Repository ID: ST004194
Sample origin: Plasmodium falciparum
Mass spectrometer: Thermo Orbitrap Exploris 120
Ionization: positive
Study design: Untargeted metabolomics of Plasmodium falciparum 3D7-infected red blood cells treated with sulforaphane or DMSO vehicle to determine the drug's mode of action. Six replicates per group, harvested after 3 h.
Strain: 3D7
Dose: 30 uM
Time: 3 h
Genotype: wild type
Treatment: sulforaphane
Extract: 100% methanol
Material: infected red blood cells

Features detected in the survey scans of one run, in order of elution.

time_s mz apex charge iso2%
862 776.613 3.7e5 - -
862 252.049 3.1e5 - -
862 368.243 2.6e5 - -
863 372.752 2.2e5 - -
864 720.469 6.0e5 - -
865 651.373 3.6e5 1 -
866 678.655 3.3e5 - -
866 514.700 2.4e5 - -
866 976.106 2.3e5 - -
867 426.209 5.5e5 - -
867 439.221 5.4e5 1 -
867 638.701 4.4e5 - -
867 180.105 2.6e5 - -
868 411.189 1.8e6 1 -
868 472.321 1.1e6 2 -
868 679.550 2.7e5 - -
868 714.558 2.7e5 - -
869 178.873 1.7e6 - -
869 96.928 1.0e6 - -
869 376.788 4.1e5 - -
869 481.327 2.6e5 - -
870 493.297 1.2e6 1 -
870 79.719 8.3e5 - -
870 476.744 4.2e5 - -
870 79.831 3.0e5 - -
870 267.129 2.8e5 - -
870 876.569 2.3e5 - -
871 243.981 5.1e5 - -
872 88.076 1.0e6 - -
872 232.842 7.3e5 - -
872 214.647 6.3e5 - -
872 414.744 4.9e5 - -
872 778.612 2.3e5 - -
873 316.786 5.9e5 - -
873 370.754 5.6e5 - -
873 478.742 2.6e5 - -
874 640.699 2.4e5 - -
874 198.923 2.4e5 - -
875 314.788 1.5e6 - -
875 491.801 6.2e5 - -
875 676.657 4.8e5 1 -
875 276.832 2.4e5 - -
875 266.135 4.5e5 - -
875 205.155 2.5e5 - -
876 637.357 4.2e5 - -
876 179.630 2.9e5 - -
877 576.700 3.0e5 - -
878 243.158 2.5e5 - -
879 75.502 1.6e6 - -
879 79.719 6.9e5 - -
880 74.096 2.1e6 - -
881 180.105 2.8e5 - -
883 89.071 1.5e6 - -
884 74.096 1.9e6 - -
884 185.128 1.5e6 2 -
884 358.247 2.8e5 - -
885 232.040 2.5e5 - -
887 180.105 3.9e5 - -
890 88.076 1.1e6 - -
890 453.364 6.1e5 1 -
890 209.165 4.8e5 - -
890 298.814 3.8e5 - -
890 679.550 2.7e5 - -
890 238.155 2.4e5 - -
890 453.316 2.4e5 - -
891 340.242 2.3e5 - -
893 72.081 2.0e6 - -
893 75.502 1.8e6 - -
893 118.123 1.7e6 - -
893 133.133 6.3e5 - -
893 180.105 4.9e5 - -
893 76.076 4.6e5 - -
893 225.132 3.7e5 - -
893 227.168 3.1e5 - -
893 188.176 2.8e5 - -
893 229.182 2.3e5 - -
893 340.277 2.3e5 - -
894 146.165 6.0e5 - -
894 100.112 5.7e5 - -
894 309.166 5.5e5 - -
896 123.055 1.0e6 - -
896 340.273 4.5e5 - -
896 180.105 4.2e5 - -
896 160.901 3.6e5 - -
896 475.873 2.5e5 - -
897 88.076 1.1e6 - -
897 351.250 9.5e5 - -
897 72.044 7.8e5 - -
897 89.107 3.6e5 - -
897 724.570 1.3e6 1 12
898 701.494 2.3e6 - -
898 326.049 9.0e5 - -
898 461.139 3.7e5 - -
899 175.144 9.6e5 - -
899 90.055 4.4e5 - -
899 351.752 3.8e5 - -
899 227.168 2.7e5 - -
901 72.044 9.6e5 - -
901 702.498 8.4e5 - -
901 476.329 6.4e5 - -
901 180.105 3.6e5 - -
901 194.084 2.2e5 - -
902 298.187 8.0e5 1 -
903 252.163 1.2e6 2 -
903 189.153 2.2e5 - -
905 149.128 3.8e5 - -
906 104.104 7.5e5 - -
906 136.079 4.9e5 - -
906 167.093 2.8e5 - -
907 104.111 5.4e5 - -
907 130.086 5.0e5 - -
907 167.089 3.0e5 - -
907 190.157 2.7e5 - -
907 182.084 2.5e5 - -
907 168.086 2.3e5 - -
908 446.323 2.5e5 - -
908 189.154 3.0e5 - -
909 75.502 1.2e6 - -
909 105.104 7.6e5 - -
910 556.443 9.6e5 1 -
910 180.105 4.2e5 - -
911 104.109 2.0e6 - -
911 104.111 6.4e5 - -
911 104.101 5.2e5 - -
911 342.854 3.2e5 - -
912 104.100 2.5e5 - -
913 337.899 1.4e6 - -
913 212.089 2.3e5 - -
914 272.233 8.5e5 - -
914 117.139 7.5e5 - -
915 104.109 1.3e6 - -
915 104.105 8.9e5 - -
915 88.112 2.8e5 - -
916 116.071 6.2e5 - -
918 234.077 1.1e6 1 -
918 123.040 3.1e5 - -
918 395.215 3.0e5 - -
918 340.246 2.6e5 - -
918 194.084 2.4e5 - -
919 499.405 1.1e6 1 -
919 310.075 4.0e5 - -
920 116.071 1.3e6 1 -
920 104.071 9.3e5 - -
920 115.087 4.3e5 - -
921 418.291 1.3e6 - -
921 300.265 4.2e5 1 -
922 460.338 2.8e5 - -
924 432.307 1.8e6 1 -
924 88.076 9.2e5 - -
924 194.084 3.1e5 - -
924 308.091 2.8e5 - -
924 227.169 2.4e5 - -
925 274.959 3.7e5 - -
925 213.095 2.3e5 - -
926 519.814 3.6e5 - -
926 284.870 3.2e5 - -
926 278.862 2.8e5 - -
927 514.858 9.3e5 - -
927 212.090 3.2e5 - -
927 497.832 2.5e5 - -
927 227.169 2.5e5 - -
928 118.086 2.2e6 - -
928 262.888 1.0e6 - -
931 89.071 1.8e6 - -
933 194.084 2.5e5 - -
934 72.081 8.1e5 - -
939 72.081 7.9e5 - -
942 74.096 2.1e6 - -
945 166.089 2.0e6 - -
947 434.199 7.3e5 - -
947 189.135 3.3e5 - -
948 148.116 1.1e6 - -
948 84.081 1.1e6 1 -
949 169.095 2.4e5 - -
955 72.081 9.0e5 - -
955 250.051 6.8e5 1 -
956 166.089 1.8e6 - -
957 72.044 5.1e5 - -
960 118.086 2.0e6 - -
960 171.113 1.3e6 - -
962 166.089 2.0e6 - -
962 104.071 9.1e5 - -
962 72.044 5.1e5 - -
966 97.991 2.6e5 - -
968 88.076 8.5e5 - -
969 280.121 2.3e5 - -
970 166.089 2.0e6 - -
970 89.071 1.5e6 - -
970 212.090 2.7e5 - -
971 118.086 2.1e6 - -
974 171.113 1.4e6 - -
975 72.081 9.9e5 - -
978 76.076 4.6e5 - -
979 104.071 1.2e6 - -
980 166.089 2.0e6 - -
980 212.088 3.6e5 - -
982 175.119 1.5e6 - -
982 102.055 7.5e5 - -
983 72.081 9.4e5 - -
986 212.088 3.7e5 - -
